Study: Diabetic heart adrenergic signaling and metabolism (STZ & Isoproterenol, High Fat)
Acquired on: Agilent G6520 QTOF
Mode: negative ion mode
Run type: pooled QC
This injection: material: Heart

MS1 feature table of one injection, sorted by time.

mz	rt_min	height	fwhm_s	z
515.268	15.48	9.0e2	34	-
387.105	15.55	2.7e3	13	-
447.257	15.55	9.4e2	27	-
513.280	15.55	9.0e2	56	-
807.968	15.58	2.6e3	434	-
122.962	15.58	1.3e3	83	-
381.977	15.65	9.0e2	13	-
274.043	15.66	1.2e3	41	-
463.254	15.70	8.4e2	11	-
444.225	15.71	9.1e2	59	-
174.946	15.73	8.3e2	32	-
488.259	15.76	9.7e2	23	-
78.955	15.78	1.5e3	23	-
96.965	15.80	2.6e3	18	-
346.021	15.80	1.2e3	15	-
143.040	15.80	1.2e3	26	-
515.274	15.80	1.1e3	8	-
248.963	15.80	9.8e2	20	-
182.051	15.81	3.4e3	19	-
242.071	15.81	2.1e3	20	-
145.054	15.81	1.1e3	54	-
517.258	15.81	8.5e2	44	-
272.079	15.83	3.7e3	27	1
366.002	15.83	1.0e3	33	-
515.266	15.83	9.3e2	21	-
122.974	15.84	2.7e3	20	-
501.248	15.84	9.7e2	40	-
503.258	15.84	9.4e2	126	-
347.080	15.84	8.8e2	17	-
288.056	15.84	8.7e2	37	-
244.049	15.88	8.5e2	17	-
488.266	15.89	1.0e3	12	-
327.012	15.89	8.4e2	20	-
95.957	15.91	9.1e2	25	-
401.978	15.91	8.7e2	26	-
828.968	15.93	1.4e3	362	-
256.227	15.93	1.2e3	170	-
247.032	15.94	1.8e3	62	-
489.262	15.94	1.6e3	217	-
116.955	15.94	1.4e3	8	-
249.025	15.94	9.8e2	39	-
236.854	15.96	1.3e3	10	-
255.065	15.96	1.2e3	15	-
274.042	15.98	1.2e3	8	-
487.268	15.99	2.4e3	230	-
447.256	15.99	8.7e2	16	-
470.241	16.01	1.3e3	130	-
236.851	16.01	1.2e3	10	-
461.261	16.06	1.3e3	85	-
134.889	16.06	1.2e3	115	-
515.272	16.06	1.1e3	14	-
388.120	16.06	8.7e2	30	-
280.226	16.11	1.7e3	115	-
282.241	16.11	1.3e3	111	-
242.068	16.14	8.4e2	13	-
714.145	16.23	1.6e3	14	1
461.263	16.23	1.3e3	10	-
116.953	16.26	1.3e3	61	-
938.975	16.29	9.8e2	471	-
274.041	16.31	1.2e3	16	-
249.024	16.31	8.5e2	6	-
345.078	16.33	1.6e3	67	-
249.026	16.34	1.0e3	76	-
161.987	16.36	1.1e3	13	-
177.960	16.36	8.4e2	11	-
78.955	16.38	2.8e3	12	-
197.959	16.38	1.1e3	13	-
347.075	16.38	9.3e2	32	-
247.033	16.44	2.0e3	88	-
515.270	16.44	9.1e2	34	-
248.963	16.49	1.0e3	78	-
325.013	16.52	1.8e3	162	-
444.224	16.52	1.0e3	29	-
513.280	16.52	9.0e2	65	-
308.062	16.56	1.1e3	29	-
274.043	16.61	1.2e3	32	-
173.950	16.62	9.8e2	86	-
194.903	16.66	1.2e3	18	-
714.144	16.72	2.0e3	17	1
194.898	16.74	1.0e3	20	-
449.275	16.79	9.8e2	112	-
501.252	16.82	8.2e2	40	-
156.937	16.84	1.0e3	27	-
473.262	16.87	8.6e2	55	-
447.261	16.89	1.1e3	90	-
274.042	16.92	1.1e3	56	-
463.256	16.92	8.5e2	13	1
449.280	16.96	1.0e3	9	-
132.931	17.06	8.3e2	4	-
515.269	17.07	9.3e2	56	-
328.046	17.07	8.6e2	34	-
116.954	17.11	1.1e3	11	-
280.228	17.12	1.5e3	9	-
441.119	17.12	8.8e2	23	-
345.077	17.14	1.1e3	66	-
470.239	17.15	9.6e2	17	-
134.888	17.22	1.2e3	19	-
194.902	17.24	1.3e3	19	-
470.243	17.30	8.9e2	52	-
336.886	17.34	8.3e2	50	-
194.907	17.39	1.2e3	11	-
581.349	17.44	9.4e2	90	-
434.283	17.44	9.4e2	67	-
693.952	17.45	8.6e2	237	-
287.902	17.49	1.3e3	39	-
449.279	17.50	9.3e2	10	-
488.269	17.50	8.7e2	13	-
364.877	17.52	1.0e3	31	-
447.261	17.52	9.4e2	17	-
174.949	17.54	1.1e3	96	-
327.010	17.55	9.1e2	61	-
247.033	17.62	1.4e3	78	-
134.888	17.65	1.1e3	13	-
116.951	17.88	1.4e3	46	-
134.890	17.88	8.3e2	11	-
503.255	17.90	9.7e2	36	-
194.901	17.95	1.7e3	16	-
155.940	18.00	8.6e2	53	-
270.893	18.00	8.6e2	25	-
134.887	18.02	9.4e2	49	-
274.872	18.03	8.9e2	47	-
196.896	18.05	1.5e3	97	-
203.059	18.05	1.2e3	21	-
268.891	18.05	1.2e3	70	-
408.268	18.05	8.5e2	140	-
463.259	18.08	8.3e2	32	-
217.076	18.12	1.5e3	19	-
229.075	18.18	2.3e3	43	-
292.881	18.20	3.0e3	96	-
239.026	18.23	1.3e3	18	-
214.907	18.30	1.8e3	108	-
449.276	18.30	1.2e3	156	-
463.023	18.30	9.5e2	13	-
447.049	18.32	1.5e3	14	-
463.018	18.32	9.4e2	14	-
209.927	18.33	9.1e2	45	-
252.045	18.35	4.5e3	9	-
434.282	18.35	1.1e3	115	-
304.052	18.35	9.7e2	19	-
253.041	18.37	4.0e3	18	1
233.916	18.37	3.7e3	113	-
427.065	18.37	1.2e3	13	-
352.071	18.40	1.2e3	10	-
231.088	18.40	1.1e3	27	-
390.240	18.40	9.9e2	33	-
210.923	18.41	2.5e3	126	-
173.950	18.41	1.2e3	133	-
207.061	18.43	1.6e3	148	-
116.951	18.45	1.5e3	30	-
635.314	18.48	8.9e2	35	-
463.255	18.50	9.6e2	72	-
136.930	18.53	2.5e3	146	-
112.983	18.53	1.8e3	10	-
247.035	18.53	9.3e2	14	-
234.914	18.55	3.2e3	115	-
364.877	18.55	1.5e3	82	1
174.948	18.55	1.3e3	33	-
312.888	18.55	8.3e2	6	-
177.029	18.56	1.2e3	19	-
243.091	18.56	8.5e2	18	-
310.891	18.58	1.8e3	82	-
340.048	18.58	8.8e2	13	-
245.103	18.60	1.6e3	22	-
189.043	18.65	1.2e3	7	-
245.993	18.66	1.0e3	6	-
248.963	18.66	9.1e2	19	-
377.123	18.68	1.3e3	8	-
345.089	18.68	1.0e3	8	-
288.899	18.70	4.1e3	122	-
245.093	18.70	1.6e3	7	-
156.938	18.70	1.2e3	107	-
261.064	18.75	1.6e3	4	-
309.090	18.78	1.4e3	15	-
959.942	18.78	8.6e2	9	-
325.010	18.78	8.6e2	14	-
447.260	18.80	1.2e3	37	-
170.039	18.80	8.4e2	9	-
218.059	18.81	3.4e3	9	-
433.282	18.81	3.0e3	265	-
71.010	18.81	2.8e3	8	-
205.063	18.81	1.5e3	10	-
189.054	18.83	1.4e3	13	-
366.875	18.83	1.2e3	25	-
322.034	18.86	1.2e3	11	-
203.051	18.88	3.1e3	6	-
156.023	18.88	1.4e3	10	-
390.247	18.88	9.0e2	11	-
114.014	18.90	1.8e3	9	-
88.036	18.90	1.6e3	11	-
489.261	18.90	1.2e3	13	-
629.108	18.93	2.5e3	11	-
161.038	18.95	2.7e3	8	-
644.010	18.95	2.3e3	10	1
122.963	18.96	1.6e3	182	-
200.048	18.96	1.0e3	8	-
191.049	18.96	9.0e2	13	-
126.050	19.00	1.9e3	7	-
82.062	19.01	3.8e3	7	-
145.046	19.01	3.2e3	9	-
328.970	19.01	2.4e3	6	-
